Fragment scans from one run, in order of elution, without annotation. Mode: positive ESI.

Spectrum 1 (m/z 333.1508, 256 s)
95.0596	8
98.0702	21
110.0602	7
112.0864	14
114.0545	10
120.0799	10
128.0695	10
129.1004	8
136.0748	8
138.0655	9
153.0608	17
154.0614	9
172.1095	8
173.0624	11
175.1211	12
181.0967	8
195.0930	8
197.0511	27
197.0774	8
201.0551	33
202.0585	7
220.0879	9
221.0689	13
223.1115	7
241.0406	8
246.0665	18
248.0820	14
270.0948	8
273.0790	16
275.0931	100
276.0964	11
288.1065	7
297.0757	9
301.0729	59
315.1396	7
318.1809	8

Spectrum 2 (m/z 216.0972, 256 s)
103.0534	47
104.0575	5
115.0533	71
116.0573	12
120.0803	6
127.0539	8
128.0610	100
129.0684	33
130.0749	8
131.0491	46
132.0508	8
140.0499	7
141.0693	7
142.0645	37
143.0850	91
144.0862	8
148.0749	4
152.0610	7
153.0694	13
154.0655	7
155.0718	13
168.0817	8
169.0879	10
170.0964	51
171.0992	7
174.0786	5
216.1009	5

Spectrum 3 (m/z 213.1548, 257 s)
96.0798	6
98.0599	7
99.0900	7
103.0530	9
108.0800	6
114.0902	6
115.0536	96
116.0579	13
117.0670	5
120.0430	7
120.0799	12
127.0534	5
128.0615	100
129.0687	47
130.0677	7
134.0600	5
140.0492	8
141.0678	9
142.0641	54
143.0847	89
144.0853	10
148.0750	6
152.0612	8
153.0690	23
154.0654	9
155.0687	15
162.0908	6
164.0703	6
168.0804	18
169.0874	12
170.0961	55
171.0995	10
174.0787	7
187.0869	7
196.0796	11
198.0960	5

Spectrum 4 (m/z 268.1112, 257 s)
96.0430	14
97.0385	7
98.0697	9
108.0543	9
109.0382	5
110.0589	5
120.0806	5
126.0654	25
128.1066	18
129.0895	5
130.0662	5
144.0454	4
146.1166	6
150.0909	5
152.1066	100
153.1093	8
154.0641	5
156.0435	4
164.1077	7
183.0540	4
193.1333	5
195.0914	9
207.1487	8
210.0662	10
211.1558	33
212.1282	78
213.1315	7
222.1035	6
236.0821	30
237.0889	22
238.0923	5
252.1134	31
253.1159	5

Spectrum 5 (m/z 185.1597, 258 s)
96.0794	4
97.9671	5
98.0715	14
100.0730	5
106.0633	9
107.0740	4
110.0586	6
112.0212	7
113.0278	4
113.0425	5
115.0529	23
117.0573	15
118.0643	82
119.0672	10
120.0797	8
130.0681	5
135.0930	4
136.0739	6
140.0526	10
145.0762	28
146.0793	5
156.0788	6
171.0917	100
172.0988	37
173.1025	7
183.0921	24

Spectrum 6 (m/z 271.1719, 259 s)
96.0432	15
98.0705	5
107.0481	65
108.0538	10
108.0795	15
110.0587	4
120.0794	4
125.1069	10
126.0656	29
128.1067	15
130.0637	4
146.1172	10
150.0910	4
152.1065	100
153.1095	11
156.0440	6
164.1075	15
193.1341	12
210.0668	13
211.1553	26
212.1282	95
213.1309	8
236.0817	36
237.0897	22
238.0928	6
244.1453	5
245.1525	11
252.1135	54
253.1161	9

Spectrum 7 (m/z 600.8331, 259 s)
133.0591	5
199.1441	6
227.1386	25
228.1418	4
298.1768	17
561.3256	5
561.8203	5
570.3297	44
570.8317	25
571.3338	8
592.3256	100
592.8270	59
593.3278	21
593.8306	6
600.8391	41

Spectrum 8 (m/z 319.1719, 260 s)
96.0433	14
98.0702	100
99.0767	11
112.0854	7
114.0536	35
114.0913	5
126.1017	47
128.0804	9
130.0863	5
169.1101	4
174.0869	17
184.1087	13
201.1347	20
287.1503	18
301.1661	5
319.1763	80

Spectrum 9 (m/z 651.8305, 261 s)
133.0604	17
171.1125	5
199.1453	17
227.1387	82
228.1404	12
232.1290	8
270.1812	13
298.1753	51
299.1756	10
369.2117	18
451.2465	6
457.2751	7
486.2719	9
486.7615	7
533.3099	7
561.8167	6
570.3310	63
570.8295	25
571.3347	13
590.3268	18
590.8241	20
591.3310	5
592.3250	59
592.8266	38
593.3225	13
599.3336	100
599.8340	63
600.3342	21
600.8412	13
612.3206	8
621.3319	18
621.8253	13
643.3235	43
643.8253	23
644.3274	10
651.8348	77

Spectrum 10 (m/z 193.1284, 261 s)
103.0530	19
104.0593	6
105.0679	8
106.0635	5
107.0485	5
108.0797	12
117.0677	5
120.0801	12
122.0593	6
125.0718	4
128.0609	6
129.0679	5
134.0967	7
135.0259	6
136.0337	9
136.0756	5
136.1113	18
148.1117	7
150.0909	35
161.0723	5
163.0859	12
164.1067	100
165.1088	9
171.9898	5
176.1055	14
189.1033	5

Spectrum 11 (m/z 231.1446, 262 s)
95.0592	16
96.0431	27
98.0583	14
100.0761	17
101.0401	18
102.0903	14
103.0518	37
106.0640	18
107.0476	46
108.0426	33
108.0796	30
110.0595	17
110.0956	15
112.0757	15
115.0542	19
118.0653	19
120.0438	31
120.0791	18
130.0854	40
131.0487	24
136.0753	80
137.0760	14
138.0380	17
138.0828	24
144.0799	19
145.0730	24
153.0600	38
154.0858	100
156.0674	19
156.0788	24
157.0008	18
160.0854	17
169.0746	18
174.0528	15
182.0818	46
187.0851	25

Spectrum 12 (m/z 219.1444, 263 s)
96.0788	33
97.0824	22
99.0769	23
103.0522	71
104.0503	25
105.0321	40
106.0653	43
108.0692	22
109.0741	30
115.0536	100
116.0472	36
117.0545	25
118.0639	44
120.0787	26
121.0764	23
122.0836	30
124.0747	28
128.0618	38
130.0646	39
131.0503	45
133.0759	30
135.0923	28
138.0547	31
142.0624	23
143.0668	29
143.0843	35
155.0592	24
174.0783	36
175.0833	22
177.1386	71
178.1206	38
186.1028	35
187.1065	24
191.0855	42
216.1512	22
217.1339	25

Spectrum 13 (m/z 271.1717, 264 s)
96.0430	35
98.0697	6
108.0543	9
110.0588	9
112.0867	5
126.0658	32
128.1065	15
146.1166	5
150.0907	7
152.1064	95
153.1092	10
154.0610	5
158.0966	4
164.1073	17
168.0836	14
176.1067	4
193.1340	16
211.1550	31
212.1279	100
213.1314	7
252.1118	4

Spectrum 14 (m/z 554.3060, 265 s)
104.0519	11
122.0959	5
148.1110	7
165.1387	23
190.1337	23
207.1600	61
208.1632	5
224.1877	8
427.2469	8
493.2932	5
510.3218	100
511.3251	23
512.3207	6
554.3134	9

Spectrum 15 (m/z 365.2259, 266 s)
98.0702	7
112.0858	6
116.0719	3
120.0810	4
128.0713	7
130.0495	3
130.0646	18
132.0801	3
144.0804	4
146.0594	6
157.0751	25
158.0600	12
159.0907	15
160.0764	11
175.0869	20
176.0697	10
188.0709	11
189.0752	4
190.0884	3
204.0649	5
205.0989	4
211.1527	3
222.0757	5
259.1779	5
272.1896	41
275.1176	8
277.1355	5
303.1111	5
321.1242	31
322.1314	7
323.1368	5
335.7050	5
356.7173	7
357.2202	4
363.1580	3
365.2303	100

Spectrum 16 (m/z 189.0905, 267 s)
96.9972	8
102.9658	10
103.0530	7
103.9735	18
105.0695	7
106.0637	6
108.0787	8
110.0583	5
110.0951	5
115.0536	5
117.0567	5
117.0696	5
118.0642	6
120.0801	13
121.0872	5
122.0594	7
122.0944	5
124.9949	5
130.0645	7
132.0797	7
134.0957	7
136.0742	8
136.1113	14
141.9954	5
147.0547	5
148.0634	5
148.1122	7
150.0914	34
151.1216	7
161.0711	10
163.0874	6
163.1227	7
164.1070	100
165.1095	8
171.9879	16
176.1071	19

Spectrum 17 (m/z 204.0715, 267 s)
95.0227	100
96.0267	6
97.0999	12
105.0438	5
113.0340	9
148.0497	20
158.0725	5
161.1063	6
176.0810	10

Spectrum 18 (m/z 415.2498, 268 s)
98.0567	18
98.0708	69
112.0856	44
114.0538	42
114.0897	17
116.0691	21
126.0548	17
128.0703	19
128.0820	25
128.1053	22
129.1026	28
133.0862	100
136.0771	21
140.0788	22
149.0239	33
154.0604	53
154.0884	21
154.1208	24
174.0862	19
183.1480	22
184.0941	22
186.0870	17
189.0950	44
201.0541	18
207.1062	21
209.1295	18
211.1438	32
213.1599	27
214.1442	44
215.0800	20
274.1198	18
276.1219	17
279.1960	32
299.1725	29
372.2383	31
372.7394	39

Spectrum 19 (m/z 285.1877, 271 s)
98.0702	100
140.0813	12

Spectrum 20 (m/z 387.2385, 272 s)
97.0270	3
98.0702	4
112.0865	3
115.0856	3
126.1031	3
128.0711	2
131.0481	2
138.0643	3
144.0446	4
158.0604	2
172.0717	2
175.0867	11
181.0967	2
201.0992	2
203.0804	2
221.0925	10
221.1600	4
222.0951	2
230.1640	3
239.1861	3
253.1664	3
256.2158	2
263.2016	2
273.1901	2
284.2083	2
285.0757	2
286.2067	19
286.7069	10
287.2072	3
356.2470	2
357.7178	2
370.2145	2
372.1320	10
372.2374	3
378.7293	2
387.2429	100

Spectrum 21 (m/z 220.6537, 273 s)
103.0527	52
104.0505	45
105.0683	17
115.0507	21
117.0671	26
118.0644	100
119.0694	20
120.0794	28
121.0788	16
126.1002	19
130.0645	41
134.0257	42
134.0955	15
134.9569	17
141.0682	46
144.0797	16
145.0757	15
146.0582	34
149.1058	17
150.0569	30
150.0951	15
157.0724	19
160.0799	24
163.0869	25
170.0823	18
171.0921	20
172.0994	20
174.0560	46
177.1019	20
177.1398	29
178.1002	19
191.0828	19
206.0824	15
217.0965	16
217.1323	22
219.1118	41

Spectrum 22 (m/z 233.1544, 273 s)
96.0430	5
110.0955	17
115.0859	17
138.0907	100
139.0939	12
156.1015	25
184.0969	87
185.1003	9
230.1024	7
231.0595	6

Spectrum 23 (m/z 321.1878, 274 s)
96.0803	20
98.0703	81
100.0748	21
105.0315	19
105.0678	21
109.0753	41
112.0755	23
114.0906	100
117.0679	23
120.0788	28
126.1025	32
128.0695	30
129.1022	18
130.0661	22
131.0499	17
132.0449	19
134.0613	22
136.0785	18
142.0840	40
144.1022	32
154.0603	27
154.1237	23
155.0621	33
156.1016	24
159.0910	21
163.0865	31
164.0699	22
172.0754	32
173.0710	21
202.0865	25
215.1477	22
261.1243	20
262.1097	25
277.1549	34
319.1649	33
321.1924	18

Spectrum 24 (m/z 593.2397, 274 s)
112.0854	6
128.0698	24
131.0485	4
134.0266	5
146.0820	8
154.0856	16
156.1007	5
170.0271	7
170.0809	45
171.0840	5
188.0921	40
199.1056	14
220.1055	4
227.1023	78
228.1025	6
241.1541	7
255.0952	85
256.1001	10
273.1926	7
299.0854	100
300.0882	10
323.1592	4
372.2395	13
372.7388	7
387.2440	4

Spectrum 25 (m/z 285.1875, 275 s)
98.0701	100
99.0727	4
140.0813	12

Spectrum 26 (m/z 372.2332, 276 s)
112.0858	3
115.0853	1
157.1083	1
159.0919	7
183.1492	2
188.0706	7
205.0968	3
214.1440	3
223.1569	3
225.1709	3
242.1974	1
253.1659	3
270.1927	3
271.1862	2
279.1979	33
279.6992	10
280.2001	2
342.7135	5
343.2149	2
363.7244	7
364.2265	3
367.2452	1
372.2373	100

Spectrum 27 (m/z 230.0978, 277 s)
96.0431	14
96.0790	6
110.0955	30
138.0906	100
139.0939	10
154.0872	4
156.1016	7
184.0965	16
185.1069	5

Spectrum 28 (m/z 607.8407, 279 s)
286.2041	5
299.0847	9
372.2372	13
372.7363	5
379.2457	100
379.7464	40
380.2487	15

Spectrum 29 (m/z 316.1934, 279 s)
98.0589	19
111.0544	31
114.0906	5
125.0952	7
154.0605	100
154.1221	60
155.0638	8
155.1254	5
214.1439	71
215.1467	9
255.1817	6
299.1714	18

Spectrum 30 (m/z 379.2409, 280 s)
112.0860	2
115.0857	1
126.1018	4
159.0915	5
188.0705	7
205.0972	3
230.1648	3
239.1867	2
253.1658	1
256.2130	2
263.2026	1
284.2083	2
286.2056	30
286.7069	9
287.2086	2
301.2347	2
349.7213	2
370.7321	2
379.2453	100

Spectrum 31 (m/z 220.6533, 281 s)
108.0546	100
109.0574	7
118.0645	4
120.0548	15
158.0837	5
171.0914	8
176.1180	14
219.0951	9

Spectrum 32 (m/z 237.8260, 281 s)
97.0743	4
98.0589	9
112.0859	37
115.0527	4
115.0848	16
118.0641	8
120.0806	9
126.1016	6
128.0807	22
130.0646	64
131.0688	7
132.0802	24
138.1270	7
140.0815	10
142.0654	11
144.0798	15
146.0596	42
147.0628	7
157.1085	46
158.0833	9
159.0915	100
160.0942	15
170.0603	25
174.1352	19
183.1490	17
187.0852	4
188.0710	100
188.1508	4
189.0738	13
205.0948	4
215.1441	9
225.1715	17
226.1713	4
236.0837	8

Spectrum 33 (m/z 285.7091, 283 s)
98.0701	100
99.0730	5
100.0749	4
140.0813	23
168.1383	6
228.1594	19

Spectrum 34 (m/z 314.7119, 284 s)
114.0905	100
115.0937	6
142.0857	85
143.0889	6
150.1290	7
154.0610	6
171.1493	5
185.1647	17
188.1754	23
196.1330	8
213.1596	40
214.1626	5
220.1676	6
227.1758	5
299.1716	5
301.2598	9

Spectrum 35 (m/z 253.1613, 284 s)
95.0593	5
97.0747	6
99.0903	4
112.0860	32
114.1015	7
115.0857	26
118.0642	10
126.1018	40
130.0644	84
130.0969	6
131.0684	9
132.0799	19
140.0811	6
142.0645	10
144.0802	10
146.0595	33
154.0971	9
159.0917	61
160.0949	6
170.0600	33
171.0637	4
188.0704	100
188.1505	40
189.0736	12
205.0972	10
221.1595	29
222.1598	6
225.1707	11
237.8307	64
238.1649	27
239.1868	13

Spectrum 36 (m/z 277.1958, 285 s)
112.0853	5
126.1020	6
128.0699	100
129.0727	7
131.0488	13
159.0916	4
188.0710	6
192.0934	4
220.0886	10
221.1598	4
230.1545	5

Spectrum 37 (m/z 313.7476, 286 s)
114.0904	100
115.0937	7
142.0858	94
143.0890	7
150.1291	6
171.1490	7
185.1648	21
188.1757	28
196.1331	10
213.1596	50
214.1631	5
220.1676	8
227.1756	6
301.2600	12
313.7520	14

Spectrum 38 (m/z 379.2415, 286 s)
112.0858	2
115.0860	1
126.1020	3
159.0917	5
188.0705	6
205.0971	3
230.1650	3
239.1863	2
253.1657	2
256.2127	2
284.2076	1
286.2057	30
286.7072	9
287.2080	1
301.2347	1
349.7216	2
370.7324	2
379.2453	100

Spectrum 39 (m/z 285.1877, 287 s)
98.0701	100
99.0727	5
140.0814	12
236.0818	11
237.0885	8
266.1288	13

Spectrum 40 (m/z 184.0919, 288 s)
96.0435	53
96.0804	10
97.0094	18
98.0699	41
101.0358	16
105.0329	12
108.0803	16
110.0584	38
110.0960	15
115.0530	29
116.0543	13
117.0568	12
118.0644	18
124.0753	100
125.0778	26
127.0514	13
128.0662	13
131.0576	11
132.0855	12
135.0920	11
136.1099	10
138.0889	25
142.0622	11
143.0718	28
144.0450	32
145.0514	29
146.0576	11
151.0854	11
152.0534	16
153.0546	13
154.0632	15
160.1216	10
170.0580	12
171.0918	40
180.0596	11
181.1705	14

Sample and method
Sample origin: Photorhabdus or Xenorhabdus
MS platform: impact
Preparation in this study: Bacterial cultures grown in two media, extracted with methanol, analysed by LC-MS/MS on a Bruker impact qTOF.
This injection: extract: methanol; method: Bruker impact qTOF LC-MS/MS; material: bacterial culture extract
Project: PhotoXeno Thai screen
